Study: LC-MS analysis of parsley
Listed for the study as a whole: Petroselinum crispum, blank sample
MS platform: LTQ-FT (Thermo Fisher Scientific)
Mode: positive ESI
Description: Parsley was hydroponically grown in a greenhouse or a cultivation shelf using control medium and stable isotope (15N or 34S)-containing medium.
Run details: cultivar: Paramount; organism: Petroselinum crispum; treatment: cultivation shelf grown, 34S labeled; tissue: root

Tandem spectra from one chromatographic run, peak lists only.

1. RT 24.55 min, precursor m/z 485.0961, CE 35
```
199.0754 <11>
338.0088 <20>
339.1121 <25>
356.0804 <999>
467.1822 <64>
```

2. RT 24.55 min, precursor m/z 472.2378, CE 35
```
174.0324 <153>
241.0167 <77>
245.1701 <218>
258.7531 <178>
264.1945 <999>
295.0064 <419>
339.9943 <184>
358.2019 <86>
391.0076 <41>
425.8723 <39>
```

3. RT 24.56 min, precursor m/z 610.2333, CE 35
```
285.0032 <297>
419.0231 <275>
462.0934 <282>
470.2109 <999>
477.2247 <588>
479.1531 <525>
480.9155 <300>
517.4358 <632>
565.4573 <367>
592.4305 <443>
```

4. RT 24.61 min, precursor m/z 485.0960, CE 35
```
199.0809 <11>
233.1458 <12>
338.2823 <17>
339.1966 <17>
354.1201 <11>
356.0983 <999>
467.1586 <71>
```

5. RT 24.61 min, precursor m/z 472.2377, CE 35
```
174.0605 <101>
245.1095 <329>
259.1369 <81>
264.1289 <999>
294.9828 <333>
339.9969 <160>
358.2014 <150>
359.1207 <39>
453.2280 <54>
454.1474 <42>
```

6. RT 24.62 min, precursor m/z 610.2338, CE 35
```
267.2756 <351>
340.1102 <221>
395.1541 <254>
407.0320 <247>
448.3184 <240>
470.4251 <999>
479.3511 <262>
489.0291 <254>
518.1593 <388>
592.0212 <572>
```

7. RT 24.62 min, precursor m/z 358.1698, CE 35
```
114.9181 <61>
194.0763 <42>
195.0688 <90>
196.1703 <36>
208.7822 <107>
259.0905 <149>
294.0497 <73>
294.8640 <999>
339.8586 <122>
340.7777 <604>
```

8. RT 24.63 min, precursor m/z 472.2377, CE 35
```
174.1355 <268>
258.7898 <240>
264.1353 <999>
265.1083 <960>
294.7769 <203>
295.9893 <131>
339.7633 <132>
343.9575 <244>
455.2862 <141>
457.9774 <161>
```

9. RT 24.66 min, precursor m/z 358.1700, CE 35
```
115.0048 <81>
150.0244 <38>
194.1036 <51>
195.1616 <59>
208.8914 <84>
226.1075 <52>
258.1974 <62>
258.9233 <260>
294.9247 <999>
341.0304 <302>
```

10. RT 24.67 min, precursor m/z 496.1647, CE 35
```
163.0074 <404>
207.0509 <267>
231.1454 <174>
267.0251 <925>
303.0496 <685>
320.3038 <507>
321.0074 <999>
338.9272 <694>
356.2479 <701>
478.5173 <159>
```

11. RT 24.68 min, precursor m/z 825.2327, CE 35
```
485.4044 <999>
562.0385 <212>
610.2071 <746>
620.3054 <783>
656.4899 <577>
765.4995 <307>
```

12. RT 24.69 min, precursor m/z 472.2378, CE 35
```
246.1416 <248>
264.2885 <999>
265.1818 <372>
294.9832 <189>
340.0855 <147>
341.0593 <206>
382.6740 <157>
427.1104 <148>
428.7025 <161>
455.2596 <421>
```

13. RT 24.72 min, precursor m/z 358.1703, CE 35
```
115.0085 <49>
178.7907 <54>
208.8755 <107>
258.2314 <102>
258.8615 <253>
294.0840 <86>
294.9573 <999>
339.1172 <46>
340.1708 <278>
340.8514 <349>
```

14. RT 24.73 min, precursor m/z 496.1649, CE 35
```
144.9291 <202>
162.9702 <246>
207.0711 <187>
249.0008 <104>
267.0807 <716>
284.8262 <102>
302.9947 <428>
320.9708 <999>
338.9266 <419>
356.1010 <418>
```

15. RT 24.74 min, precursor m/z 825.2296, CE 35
```
365.0480 <628>
495.3596 <586>
581.2714 <289>
705.7256 <289>
725.3740 <325>
794.3080 <288>
807.1625 <999>
```

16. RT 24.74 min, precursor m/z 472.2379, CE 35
```
264.2462 <632>
265.1281 <455>
323.2424 <197>
340.9397 <263>
397.0943 <249>
406.2567 <346>
426.2266 <233>
427.1444 <596>
442.4019 <287>
454.9059 <999>
```

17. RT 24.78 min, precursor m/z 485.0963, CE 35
```
338.1845 <16>
339.1072 <20>
356.0803 <999>
357.0934 <175>
467.1519 <59>
468.2495 <20>
```

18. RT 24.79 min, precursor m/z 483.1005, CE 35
```
199.0980 <11>
336.1637 <18>
337.1842 <23>
354.1031 <999>
465.3233 <72>
```

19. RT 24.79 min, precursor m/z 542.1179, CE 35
```
233.0112 <64>
310.0727 <95>
311.0167 <31>
321.2198 <44>
338.0535 <999>
339.0909 <331>
413.1129 <819>
414.1234 <242>
524.2360 <105>
525.3253 <58>
```

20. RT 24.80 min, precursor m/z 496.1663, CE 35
```
144.9065 <93>
162.9878 <376>
207.1027 <221>
267.1317 <731>
302.8605 <481>
320.9395 <999>
338.8682 <604>
356.2238 <557>
383.2257 <112>
424.9719 <109>
```

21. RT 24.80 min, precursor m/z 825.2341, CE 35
```
626.3311 <703>
692.6625 <972>
699.0046 <999>
742.5737 <158>
807.2663 <776>
```

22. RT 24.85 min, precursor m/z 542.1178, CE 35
```
232.9989 <62>
310.1288 <115>
321.0776 <55>
336.2722 <13>
338.0358 <999>
413.0746 <762>
524.2650 <112>
```

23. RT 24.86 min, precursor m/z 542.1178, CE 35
```
233.0952 <48>
310.0454 <97>
311.1298 <32>
321.1108 <38>
338.0516 <999>
339.0835 <332>
413.1063 <819>
414.1572 <302>
524.2409 <93>
525.3306 <72>
```

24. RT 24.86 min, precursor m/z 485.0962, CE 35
```
338.2128 <13>
339.0884 <18>
356.1078 <999>
357.1227 <152>
467.2037 <67>
468.2330 <17>
```

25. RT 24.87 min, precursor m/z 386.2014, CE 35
```
114.9812 <314>
224.0343 <332>
241.2298 <227>
295.1362 <434>
296.0133 <229>
340.3782 <566>
349.0171 <236>
350.2583 <459>
368.0963 <999>
377.0837 <342>
```

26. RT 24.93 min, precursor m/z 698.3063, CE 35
```
301.3645 <73>
325.3179 <70>
356.4303 <90>
476.0614 <61>
560.9648 <73>
566.2469 <999>
568.5607 <77>
584.5255 <75>
608.0911 <148>
628.9240 <82>
```

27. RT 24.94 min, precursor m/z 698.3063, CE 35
```
363.4248 <701>
434.4554 <599>
441.3789 <591>
476.3677 <561>
559.9636 <560>
566.2571 <426>
567.4077 <999>
571.1821 <723>
608.1844 <808>
681.7195 <421>
```

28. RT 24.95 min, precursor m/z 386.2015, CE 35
```
115.0562 <114>
178.0570 <160>
188.1026 <143>
224.1177 <153>
272.9224 <154>
295.0650 <999>
296.0471 <184>
350.3357 <97>
366.2602 <111>
368.2454 <211>
```

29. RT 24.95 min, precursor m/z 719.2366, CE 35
```
379.1760 <174>
496.0189 <174>
533.4719 <328>
539.3658 <258>
594.5425 <352>
687.2667 <225>
690.3126 <248>
701.4796 <999>
```

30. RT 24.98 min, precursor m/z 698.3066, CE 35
```
265.0119 <999>
434.4293 <189>
440.3933 <156>
474.3909 <437>
478.0801 <223>
487.3167 <581>
565.3092 <881>
566.1573 <642>
607.3148 <227>
608.5500 <412>
```

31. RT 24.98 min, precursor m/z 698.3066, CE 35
```
302.0396 <270>
434.5009 <233>
465.2881 <311>
476.5594 <999>
518.6125 <401>
548.8251 <605>
566.2797 <965>
570.1346 <213>
645.3403 <133>
680.1225 <590>
```

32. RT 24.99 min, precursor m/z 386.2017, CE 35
```
114.9908 <337>
132.8667 <99>
188.1531 <204>
258.9093 <999>
294.2388 <223>
295.0966 <758>
296.1069 <153>
350.1644 <320>
366.0868 <160>
368.2237 <376>
```

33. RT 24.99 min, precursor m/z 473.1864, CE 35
```
264.1415 <999>
265.1227 <354>
295.0645 <278>
339.9506 <124>
341.0027 <81>
368.3766 <228>
406.4181 <67>
409.1724 <98>
426.9742 <115>
455.4153 <78>
```

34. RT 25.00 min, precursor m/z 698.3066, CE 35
```
360.2910 <299>
530.2015 <999>
682.5908 <14>
```

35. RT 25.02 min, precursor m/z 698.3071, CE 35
```
433.4788 <326>
458.4888 <522>
476.4576 <164>
566.2388 <916>
583.4918 <414>
608.5366 <999>
680.2293 <236>
```

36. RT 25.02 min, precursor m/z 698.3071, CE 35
```
258.8611 <350>
301.9662 <397>
434.0477 <324>
435.2807 <258>
548.7645 <370>
561.2357 <387>
566.6135 <852>
609.4439 <529>
633.3951 <999>
680.4208 <380>
```

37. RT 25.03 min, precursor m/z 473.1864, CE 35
```
263.9962 <999>
265.1008 <166>
294.8644 <304>
339.7752 <124>
368.8753 <70>
395.0122 <85>
427.3364 <159>
446.0986 <78>
454.4935 <108>
455.3901 <80>
```

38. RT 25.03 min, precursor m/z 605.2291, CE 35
```
245.2549 <750>
264.9391 <655>
328.8704 <420>
396.7085 <515>
434.2051 <628>
465.0502 <487>
472.2720 <999>
473.3354 <542>
545.7610 <476>
586.7578 <641>
```

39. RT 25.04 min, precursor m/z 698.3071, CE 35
```
337.3774 <17>
360.2449 <347>
360.9363 <16>
530.1203 <999>
567.1713 <15>
```

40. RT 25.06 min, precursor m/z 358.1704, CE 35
```
114.9189 <58>
149.9995 <25>
178.8110 <23>
208.9049 <117>
226.1614 <23>
258.0392 <57>
258.8141 <313>
276.8623 <24>
294.8820 <999>
340.6882 <396>
```

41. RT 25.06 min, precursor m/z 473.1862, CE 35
```
246.9421 <171>
264.1508 <999>
265.0099 <466>
294.9379 <286>
339.7781 <427>
340.7811 <264>
368.4173 <496>
391.1459 <195>
454.7949 <207>
464.1050 <143>
```

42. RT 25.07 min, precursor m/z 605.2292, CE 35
```
231.2563 <571>
265.0316 <613>
345.2147 <316>
399.4388 <440>
437.1521 <330>
455.3015 <519>
456.5538 <260>
472.4186 <494>
473.1514 <999>
492.4309 <672>
```

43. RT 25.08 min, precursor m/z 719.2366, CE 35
```
239.1781 <138>
395.1479 <762>
448.4739 <205>
510.3644 <285>
529.1126 <349>
553.1262 <205>
587.4745 <999>
658.7014 <191>
700.9617 <151>
701.5893 <312>
```

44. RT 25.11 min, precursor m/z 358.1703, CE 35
```
114.9080 <74>
150.0574 <40>
178.9372 <32>
208.9569 <120>
226.0857 <36>
258.0057 <52>
258.8920 <363>
295.1089 <999>
339.8945 <32>
340.7916 <500>
```

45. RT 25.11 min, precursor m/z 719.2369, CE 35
```
379.1096 <661>
395.2232 <749>
396.9748 <370>
510.3170 <416>
537.4615 <508>
553.2863 <402>
556.3583 <510>
584.7244 <332>
700.0330 <999>
701.5276 <523>
```

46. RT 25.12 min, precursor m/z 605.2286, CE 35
```
295.2830 <251>
360.2803 <218>
400.4641 <486>
418.1174 <313>
435.1490 <856>
438.4632 <251>
543.4846 <280>
559.3739 <224>
568.8773 <266>
587.2306 <999>
```

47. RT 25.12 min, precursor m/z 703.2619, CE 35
```
209.1804 <585>
363.2059 <451>
469.3878 <242>
527.3919 <334>
556.1595 <442>
566.4138 <296>
612.7345 <605>
650.8235 <453>
675.6910 <999>
684.7731 <588>
```

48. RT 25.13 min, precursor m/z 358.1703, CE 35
```
114.9880 <55>
208.9464 <86>
226.0770 <48>
259.0936 <136>
294.2698 <161>
294.9731 <999>
296.1469 <34>
339.8664 <89>
340.6959 <762>
341.7947 <28>
```

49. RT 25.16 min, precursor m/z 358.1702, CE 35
```
114.9523 <86>
178.9001 <30>
208.9472 <134>
258.2541 <72>
258.9386 <351>
294.3193 <210>
295.0137 <999>
339.3766 <26>
340.2052 <92>
340.8345 <401>
```

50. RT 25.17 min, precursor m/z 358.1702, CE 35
```
115.0148 <66>
208.9339 <104>
244.1129 <36>
259.8586 <129>
294.8698 <980>
296.0527 <351>
312.9457 <53>
339.7153 <109>
340.7061 <999>
341.8251 <279>
```

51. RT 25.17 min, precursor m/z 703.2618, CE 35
```
299.1102 <123>
362.1448 <519>
363.4252 <361>
365.2137 <200>
458.4785 <124>
492.4870 <136>
523.2452 <217>
525.2188 <228>
531.8880 <999>
532.5872 <907>
```

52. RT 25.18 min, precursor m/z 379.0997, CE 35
```
204.0936 <80>
247.0764 <999>
305.2071 <78>
314.3428 <171>
331.1256 <134>
332.2159 <89>
344.3407 <88>
361.3129 <614>
362.4081 <144>
369.2685 <133>
```

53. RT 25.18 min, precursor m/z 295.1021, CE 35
```
97.0107 <331>
114.9743 <823>
132.9676 <424>
145.0079 <451>
174.9605 <173>
204.9998 <193>
241.1183 <417>
249.1210 <222>
258.9138 <999>
276.9828 <929>
```

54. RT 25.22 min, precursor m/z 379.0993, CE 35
```
247.0855 <867>
305.2152 <405>
308.1721 <231>
313.9495 <493>
331.0198 <120>
340.9523 <193>
361.2978 <999>
362.3341 <518>
369.3079 <273>
370.1719 <109>
```

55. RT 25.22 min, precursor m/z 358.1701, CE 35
```
114.9352 <75>
150.0570 <51>
208.8280 <103>
209.7876 <97>
295.0190 <911>
295.9470 <999>
339.8663 <52>
340.6717 <564>
341.3237 <222>
341.9702 <402>
```

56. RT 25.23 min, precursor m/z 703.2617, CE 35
```
363.1372 <999>
499.1351 <186>
530.4256 <180>
554.8145 <617>
555.4371 <191>
574.2001 <254>
583.2303 <243>
588.6224 <150>
641.2491 <408>
685.4991 <564>
```

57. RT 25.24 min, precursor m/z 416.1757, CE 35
```
145.0107 <19>
163.0454 <41>
222.8745 <21>
320.2545 <50>
321.0005 <488>
338.8576 <999>
353.0450 <15>
356.2010 <18>
398.2337 <59>
398.8853 <52>
```

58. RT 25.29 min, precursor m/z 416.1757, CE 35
```
162.9239 <45>
222.8776 <22>
302.8513 <31>
320.2225 <87>
320.9260 <416>
338.9084 <999>
356.1331 <21>
397.3421 <23>
398.3560 <55>
398.9972 <70>
```

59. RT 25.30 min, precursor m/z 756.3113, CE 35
```
395.2936 <180>
449.2809 <521>
492.1510 <592>
498.5677 <303>
513.2461 <285>
529.4089 <181>
593.4948 <340>
622.0507 <188>
627.4093 <999>
739.9898 <644>
```

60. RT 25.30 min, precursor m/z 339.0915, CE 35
```
163.0164 <212>
219.0992 <61>
261.0701 <53>
293.2248 <49>
297.9616 <54>
303.2964 <113>
320.1206 <282>
321.0372 <999>
322.2761 <46>
330.2234 <45>
```

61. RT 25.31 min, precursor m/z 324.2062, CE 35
```
212.0745 <34>
268.1882 <999>
```

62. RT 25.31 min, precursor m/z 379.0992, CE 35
```
112.0656 <83>
129.1103 <225>
234.2440 <66>
247.0299 <58>
305.3018 <999>
308.2845 <180>
340.9576 <47>
344.3090 <96>
361.2506 <588>
362.3045 <138>
```

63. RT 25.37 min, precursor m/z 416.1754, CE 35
```
152.0619 <11>
162.8560 <45>
223.0408 <21>
302.7968 <21>
320.1716 <48>
320.8691 <469>
337.2128 <13>
338.8470 <999>
356.1457 <17>
```

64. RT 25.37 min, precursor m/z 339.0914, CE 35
```
145.0856 <82>
159.0981 <128>
163.0384 <270>
177.0172 <54>
302.9323 <132>
311.1010 <95>
320.1565 <350>
321.0858 <999>
322.1440 <77>
330.2122 <57>
```

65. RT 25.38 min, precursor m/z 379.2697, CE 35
```
111.9883 <43>
129.0929 <202>
233.1237 <12>
234.2086 <53>
305.2275 <999>
308.2578 <40>
344.3894 <13>
361.3192 <259>
362.3687 <39>
```

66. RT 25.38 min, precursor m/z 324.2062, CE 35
```
212.1211 <29>
268.1567 <999>
```

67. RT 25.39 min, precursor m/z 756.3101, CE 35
```
491.2381 <278>
520.3940 <478>
557.8509 <274>
580.2894 <362>
609.1661 <712>
616.0184 <285>
623.5575 <363>
624.2065 <285>
627.2419 <999>
738.3987 <504>
```

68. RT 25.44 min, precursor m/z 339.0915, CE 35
```
144.8796 <86>
162.9749 <365>
176.7893 <102>
191.9018 <63>
219.0455 <129>
297.9576 <118>
302.7820 <111>
321.1074 <999>
322.0455 <63>
329.8055 <65>
```

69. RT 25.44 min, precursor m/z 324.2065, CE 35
```
212.0719 <30>
268.1803 <999>
```

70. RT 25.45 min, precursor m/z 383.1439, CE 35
```
203.1721 <95>
217.1875 <69>
221.1200 <106>
227.1501 <42>
245.1776 <96>
263.1664 <646>
329.2106 <35>
347.2205 <112>
348.2791 <60>
365.2006 <999>
```

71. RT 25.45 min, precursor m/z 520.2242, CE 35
```
208.7584 <296>
258.8358 <420>
294.8535 <999>
325.0078 <473>
340.8177 <257>
370.2664 <339>
456.8199 <737>
484.0095 <392>
502.4285 <945>
503.1817 <304>
```

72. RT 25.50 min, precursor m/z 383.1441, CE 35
```
145.0363 <39>
203.0708 <91>
217.1546 <61>
221.0865 <127>
227.1160 <49>
245.1721 <97>
263.0891 <683>
347.1917 <150>
348.1728 <61>
365.1740 <999>
```

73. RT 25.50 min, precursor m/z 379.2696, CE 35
```
112.0082 <54>
129.1149 <210>
233.1851 <24>
234.1069 <52>
305.2410 <999>
308.2114 <12>
361.3559 <196>
362.4486 <20>
```

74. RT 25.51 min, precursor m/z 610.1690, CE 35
```
319.0800 <281>
448.1194 <999>
481.2352 <77>
591.3015 <10>
592.2831 <30>
```

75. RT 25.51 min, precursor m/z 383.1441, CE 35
```
204.0535 <54>
221.0995 <71>
222.1450 <72>
246.0642 <68>
263.1510 <418>
264.2026 <460>
348.1819 <165>
349.2531 <62>
365.3036 <398>
366.2185 <999>
```

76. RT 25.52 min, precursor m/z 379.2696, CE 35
```
112.0706 <56>
129.0621 <234>
130.1345 <20>
233.1708 <18>
234.0908 <34>
305.2406 <999>
306.2868 <215>
308.3264 <12>
361.3131 <196>
362.3588 <73>
```

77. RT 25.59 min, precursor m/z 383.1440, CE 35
```
203.1546 <88>
217.0783 <58>
221.0847 <107>
227.0934 <47>
245.1980 <100>
263.1128 <665>
329.2487 <36>
347.2034 <150>
348.2867 <55>
365.2223 <999>
```

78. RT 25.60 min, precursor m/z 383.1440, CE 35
```
204.1483 <66>
222.1112 <66>
228.1662 <48>
246.1472 <63>
263.1172 <155>
264.1827 <454>
348.1484 <160>
349.2751 <53>
365.3154 <57>
366.2113 <999>
```

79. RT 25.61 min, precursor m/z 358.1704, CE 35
```
151.0400 <181>
208.8206 <241>
229.0113 <78>
258.1517 <69>
258.7769 <242>
295.1186 <999>
336.3179 <70>
339.3299 <159>
340.1966 <405>
340.8864 <796>
```

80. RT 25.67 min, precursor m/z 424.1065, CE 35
```
172.9805 <323>
262.0207 <999>
304.1248 <14>
388.2514 <30>
406.2618 <82>
```

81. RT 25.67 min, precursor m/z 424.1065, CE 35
```
172.9666 <240>
174.0036 <23>
213.1422 <36>
262.0384 <999>
263.1060 <101>
304.0770 <20>
310.2366 <11>
388.1216 <36>
406.1365 <110>
407.2506 <25>
```

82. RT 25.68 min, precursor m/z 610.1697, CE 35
```
319.1092 <278>
429.1084 <13>
448.0972 <999>
481.0893 <71>
535.2540 <18>
591.2868 <13>
592.3604 <15>
```

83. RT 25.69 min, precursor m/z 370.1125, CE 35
```
162.0339 <45>
189.9847 <59>
208.0060 <999>
324.3572 <18>
327.2184 <47>
328.2282 <17>
334.2910 <23>
335.2939 <18>
352.3619 <37>
353.1824 <36>
```

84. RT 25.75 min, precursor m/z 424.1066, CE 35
```
172.9469 <342>
262.0328 <999>
304.1825 <16>
388.1713 <45>
406.1729 <91>
```

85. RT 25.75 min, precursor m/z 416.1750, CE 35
```
163.0819 <27>
222.9307 <37>
303.0086 <26>
320.3043 <121>
321.0394 <438>
337.9253 <65>
338.9230 <999>
356.1717 <17>
398.2678 <50>
398.9354 <83>
```

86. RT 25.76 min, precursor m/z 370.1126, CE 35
```
162.1474 <63>
189.9274 <59>
208.0066 <999>
309.1401 <20>
324.1619 <20>
327.3175 <52>
329.2386 <19>
351.2464 <20>
352.1439 <50>
353.0181 <39>
```

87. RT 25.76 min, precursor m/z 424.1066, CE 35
```
172.9795 <280>
174.0434 <43>
213.0969 <137>
262.0214 <999>
263.0560 <188>
304.2171 <30>
310.3314 <37>
388.1574 <38>
406.0963 <101>
407.2392 <36>
```

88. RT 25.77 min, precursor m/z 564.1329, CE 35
```
227.1629 <39>
387.3088 <11>
431.3798 <12>
453.0878 <999>
546.1321 <16>
```

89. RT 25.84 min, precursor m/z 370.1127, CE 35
```
162.0757 <37>
190.0459 <66>
208.0368 <999>
307.1486 <12>
327.1474 <42>
328.1144 <11>
335.0372 <13>
351.9764 <39>
353.0323 <11>
360.7690 <16>
```

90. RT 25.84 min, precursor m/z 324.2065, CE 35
```
212.1603 <35>
268.1815 <999>
```

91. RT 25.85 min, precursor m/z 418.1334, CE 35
```
134.0541 <58>
152.0325 <148>
170.0894 <256>
321.8606 <20>
332.1841 <267>
338.2162 <86>
339.9914 <24>
356.2298 <420>
374.1916 <999>
400.2046 <624>
```

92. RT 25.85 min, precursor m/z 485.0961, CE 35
```
199.1009 <10>
338.1324 <20>
339.0453 <26>
356.0694 <999>
467.2296 <76>
```

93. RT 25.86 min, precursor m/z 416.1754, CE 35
```
163.1716 <40>
302.9136 <53>
320.0822 <125>
320.9758 <650>
338.2012 <170>
338.9662 <999>
356.3661 <43>
397.2949 <49>
398.2777 <102>
399.0266 <44>
```

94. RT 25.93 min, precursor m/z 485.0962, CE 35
```
199.0839 <12>
338.1027 <16>
339.1750 <26>
356.0942 <999>
467.1609 <66>
```

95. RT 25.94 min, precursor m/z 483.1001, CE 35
```
199.0541 <11>
336.2329 <14>
337.1377 <25>
354.0777 <999>
465.2913 <77>
```

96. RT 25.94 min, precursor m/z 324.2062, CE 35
```
212.0935 <31>
268.1726 <999>
```

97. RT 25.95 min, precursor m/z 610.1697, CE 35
```
319.1112 <247>
320.1584 <35>
429.2036 <14>
448.1600 <999>
449.1243 <142>
481.1132 <72>
482.0319 <14>
535.2952 <15>
592.1281 <35>
```

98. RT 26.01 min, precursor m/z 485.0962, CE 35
```
199.0892 <11>
233.0436 <11>
338.1051 <20>
339.0819 <23>
354.0908 <10>
356.1021 <999>
467.1526 <77>
```

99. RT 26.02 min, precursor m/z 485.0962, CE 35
```
338.1982 <13>
339.0832 <17>
356.1233 <999>
357.0920 <182>
467.1454 <65>
468.2405 <20>
```

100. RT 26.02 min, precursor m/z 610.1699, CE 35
```
215.9712 <10>
319.0734 <245>
429.0977 <14>
446.3665 <11>
448.1464 <999>
481.0960 <81>
535.2496 <11>
591.4286 <15>
592.2338 <23>
```

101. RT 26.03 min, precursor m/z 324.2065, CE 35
```
212.0975 <32>
268.1350 <999>
```

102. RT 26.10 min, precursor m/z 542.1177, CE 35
```
233.0169 <69>
310.1007 <113>
321.0577 <54>
336.1276 <14>
338.0863 <999>
413.0879 <745>
467.0833 <12>
523.6262 <12>
524.2418 <95>
```

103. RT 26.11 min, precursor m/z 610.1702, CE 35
```
319.0722 <275>
428.9765 <12>
448.0792 <999>
481.0117 <81>
592.2834 <29>
```

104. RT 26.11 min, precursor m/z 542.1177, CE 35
```
233.0654 <58>
310.0426 <97>
311.1543 <18>
321.0979 <34>
338.0756 <999>
339.1644 <201>
413.1213 <869>
414.2083 <158>
524.2590 <115>
525.2941 <42>
```

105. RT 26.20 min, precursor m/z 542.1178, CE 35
```
233.0248 <55>
310.1296 <101>
311.2055 <16>
321.1151 <37>
338.0604 <999>
339.1412 <177>
413.1074 <862>
414.0699 <137>
524.1857 <115>
525.2145 <36>
```

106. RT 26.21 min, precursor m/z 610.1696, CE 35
```
319.0948 <303>
373.2440 <11>
428.9331 <21>
448.1114 <999>
481.0864 <71>
535.2423 <15>
591.6027 <11>
592.3222 <27>
```

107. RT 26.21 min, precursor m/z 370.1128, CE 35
```
162.0587 <77>
189.9343 <75>
208.1183 <999>
237.1245 <38>
327.2789 <64>
328.2192 <24>
335.1305 <58>
352.3112 <58>
353.1427 <117>
361.0279 <17>
```

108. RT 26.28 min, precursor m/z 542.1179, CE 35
```
233.1277 <50>
310.0141 <113>
311.0959 <34>
321.1838 <49>
338.0610 <999>
339.0911 <378>
413.1061 <887>
414.1339 <308>
524.2092 <107>
525.3008 <71>
```

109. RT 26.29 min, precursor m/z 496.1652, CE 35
```
162.8177 <313>
207.0880 <142>
248.9995 <146>
267.0868 <773>
303.0233 <429>
320.1951 <138>
321.0106 <999>
338.4034 <122>
339.0590 <369>
356.2015 <353>
```

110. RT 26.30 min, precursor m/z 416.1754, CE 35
```
152.0137 <49>
162.9164 <50>
222.9391 <18>
302.9937 <21>
320.0522 <61>
320.9717 <492>
338.8429 <999>
356.1234 <27>
398.1763 <36>
398.9613 <93>
```

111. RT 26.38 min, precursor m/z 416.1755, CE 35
```
162.9915 <35>
222.9738 <41>
303.0347 <33>
320.2228 <62>
320.9180 <577>
338.3681 <182>
338.9838 <999>
356.1478 <28>
398.0790 <46>
398.7746 <81>
```

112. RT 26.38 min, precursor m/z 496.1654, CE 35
```
144.9507 <83>
162.8556 <256>
207.0963 <138>
231.1075 <85>
249.1440 <88>
267.0503 <594>
303.0536 <355>
320.8195 <999>
339.1114 <237>
356.1840 <431>
```

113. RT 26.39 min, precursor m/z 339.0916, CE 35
```
159.9438 <99>
162.9471 <153>
177.0853 <311>
183.0023 <140>
201.1005 <93>
219.1241 <900>
255.2345 <149>
303.1352 <299>
304.2719 <604>
321.2138 <999>
```

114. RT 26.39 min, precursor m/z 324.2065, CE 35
```
212.1583 <30>
268.1617 <999>
```

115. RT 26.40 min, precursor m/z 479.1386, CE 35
```
267.1595 <201>
303.2533 <280>
317.2770 <292>
349.1246 <261>
350.2941 <390>
359.3756 <259>
382.8655 <214>
432.7224 <217>
461.0366 <999>
462.3485 <472>
```

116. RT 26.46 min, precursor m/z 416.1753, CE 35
```
162.9899 <38>
222.7727 <24>
303.0109 <21>
320.1941 <57>
320.9032 <499>
338.9531 <999>
356.2564 <21>
397.2008 <39>
398.2289 <81>
398.8713 <56>
```

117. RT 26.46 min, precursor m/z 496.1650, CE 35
```
144.9949 <176>
162.9027 <430>
267.0342 <917>
284.2939 <377>
302.9222 <648>
319.1706 <183>
321.1025 <999>
338.9525 <829>
356.2267 <699>
363.2053 <187>
```

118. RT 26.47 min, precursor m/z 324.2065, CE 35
```
212.1650 <35>
268.1544 <999>
```
